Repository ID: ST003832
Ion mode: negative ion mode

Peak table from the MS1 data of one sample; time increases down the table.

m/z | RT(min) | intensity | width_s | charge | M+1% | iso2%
699.502 | 1.53 | 6.7e4 | 32 | 1 | 55 | -
855.604 | 1.53 | 6.5e4 | 35 | - | - | -
804.583 | 1.53 | 5.3e4 | 50 | - | - | -
779.571 | 1.53 | 4.9e4 | 44 | - | - | -
914.558 | 1.53 | 4.6e4 | 23 | 1 | 68 | -
367.217 | 1.53 | 4.0e4 | 21 | - | - | -
340.205 | 1.55 | 4.9e4 | 18 | - | - | -
673.487 | 1.55 | 4.9e4 | 40 | - | - | -
311.169 | 1.56 | 3.9e5 | 20 | 1 | 19 | 1
856.616 | 1.56 | 1.3e5 | 44 | - | - | -
298.944 | 1.56 | 7.6e4 | 14 | - | - | -
279.164 | 1.56 | 6.1e4 | 20 | 1 | 10 | -
807.602 | 1.56 | 5.7e4 | 50 | - | - | -
739.517 | 1.56 | 3.7e4 | 24 | - | - | -
369.981 | 1.58 | 1.5e5 | 14 | 1 | 10 | -
297.154 | 1.58 | 1.3e5 | 21 | - | - | -
294.983 | 1.58 | 7.4e4 | 20 | - | - | -
253.218 | 1.58 | 7.3e4 | 21 | - | - | -
269.249 | 1.58 | 6.4e4 | 24 | - | - | -
282.253 | 1.58 | 6.2e4 | 21 | - | - | -
323.191 | 1.58 | 4.3e4 | 15 | - | - | -
828.582 | 1.58 | 1.3e5 | 44 | 1 | 56 | -
854.600 | 1.58 | 1.3e5 | 41 | - | - | -
845.583 | 1.58 | 1.1e5 | 45 | - | - | -
698.563 | 1.58 | 9.1e4 | 36 | 1 | 49 | -
890.561 | 1.58 | 8.7e4 | 24 | - | - | -
826.566 | 1.58 | 6.6e4 | 24 | - | - | -
840.548 | 1.58 | 6.0e4 | 35 | - | - | -
255.228 | 1.58 | 5.1e4 | 14 | - | - | -
834.592 | 1.58 | 4.8e4 | 55 | - | - | -
918.593 | 1.58 | 4.6e4 | 26 | - | - | -
818.562 | 1.61 | 4.9e5 | 41 | 1 | 46 | -
848.610 | 1.61 | 4.3e5 | 56 | 1 | 45 | -
281.249 | 1.61 | 3.4e5 | 21 | - | - | -
843.568 | 1.61 | 2.0e5 | 38 | - | - | -
447.135 | 1.61 | 1.9e5 | 35 | 1 | 20 | -
227.202 | 1.61 | 1.6e5 | 44 | 1 | 20 | -
806.598 | 1.61 | 1.4e5 | 45 | - | - | -
778.569 | 1.61 | 1.1e5 | 32 | - | - | -
388.157 | 1.61 | 9.6e4 | 34 | 1 | 29 | -
239.060 | 1.61 | 9.5e4 | 26 | - | - | -
790.532 | 1.61 | 8.4e4 | 20 | - | - | -
806.561 | 1.61 | 8.0e4 | 44 | 1 | 46 | -
867.567 | 1.61 | 7.0e4 | 30 | - | - | -
241.218 | 1.61 | 6.9e4 | 39 | 1 | 23 | -
857.619 | 1.61 | 6.6e4 | 41 | 1 | 37 | -
341.005 | 1.61 | 6.2e4 | 14 | - | - | -
91.178 | 1.61 | 6.1e4 | 30 | - | - | -
816.546 | 1.61 | 5.7e4 | 33 | 1 | 50 | -
714.513 | 1.61 | 5.4e4 | 45 | - | - | -
390.241 | 1.61 | 4.8e4 | 15 | - | - | -
717.532 | 1.61 | 3.8e4 | 47 | - | - | -
832.613 | 1.61 | 3.6e4 | 52 | 1 | 62 | -
279.234 | 1.63 | 4.2e4 | 23 | - | - | -
874.625 | 1.63 | 5.7e4 | 56 | - | - | -
761.554 | 1.63 | 5.3e4 | 39 | - | - | -
223.029 | 1.65 | 5.2e4 | 23 | - | - | -
832.577 | 1.66 | 6.0e4 | 41 | - | - | -
270.143 | 1.66 | 4.3e4 | 32 | - | - | -
860.618 | 1.68 | 1.0e5 | 44 | - | - | -
248.081 | 1.68 | 9.4e4 | 44 | - | - | -
850.617 | 1.68 | 5.8e4 | 56 | - | - | -
763.568 | 1.71 | 3.6e5 | 44 | 1 | 47 | -
528.274 | 1.71 | 1.1e5 | 31 | - | - | -
616.475 | 1.71 | 4.7e4 | 37 | - | - | -
211.135 | 1.71 | 4.2e4 | 42 | - | - | -
795.562 | 1.76 | 4.8e4 | 45 | - | - | -
765.576 | 1.76 | 4.6e4 | 39 | - | - | -
830.595 | 1.76 | 4.1e4 | 47 | - | - | -
269.140 | 1.78 | 2.9e5 | 36 | - | - | -
716.529 | 1.78 | 8.1e4 | 56 | - | - | -
294.180 | 1.78 | 6.0e4 | 52 | - | - | -
253.145 | 1.78 | 4.8e4 | 15 | - | - | -
582.343 | 1.78 | 4.5e4 | 30 | 1 | 32 | -
437.242 | 1.78 | 4.2e4 | 17 | - | - | -
584.359 | 1.80 | 1.2e5 | 31 | - | - | -
556.328 | 1.81 | 6.0e4 | 32 | - | - | -
585.363 | 1.83 | 3.7e4 | 33 | - | - | -
861.621 | 1.86 | 4.7e4 | 47 | - | - | -
744.559 | 1.96 | 1.7e5 | 62 | 1 | 44 | -
269.213 | 1.96 | 4.0e4 | 41 | 1 | 13 | -
482.255 | 1.98 | 3.8e4 | 37 | 2 | 61 | -
185.155 | 1.98 | 7.1e4 | 53 | - | - | -
205.160 | 2.03 | 1.0e5 | 59 | - | - | -
498.290 | 2.03 | 9.1e4 | 19 | - | - | -
402.022 | 2.05 | 1.3e5 | 36 | - | - | -
226.182 | 2.05 | 4.0e4 | 41 | - | - | -
172.143 | 2.06 | 4.9e4 | 41 | - | - | -
171.140 | 2.11 | 4.2e5 | 44 | - | - | -
165.041 | 2.14 | 1.6e5 | 64 | - | - | -
289.102 | 2.16 | 2.8e5 | 33 | 1 | 16 | 4
171.103 | 2.16 | 9.8e4 | 84 | - | - | -
149.098 | 2.16 | 6.2e4 | 20 | - | - | -
177.093 | 2.16 | 3.8e4 | 30 | - | - | -
465.107 | 2.19 | 1.9e5 | 22 | 1 | 21 | -
81.046 | 2.19 | 1.7e5 | 263 | - | - | -
480.105 | 2.19 | 1.0e5 | 23 | - | - | -
433.081 | 2.19 | 7.0e4 | 17 | 1 | 16 | -
448.308 | 2.19 | 6.9e4 | 18 | 1 | 35 | -
464.110 | 2.19 | 4.4e4 | 24 | - | - | -
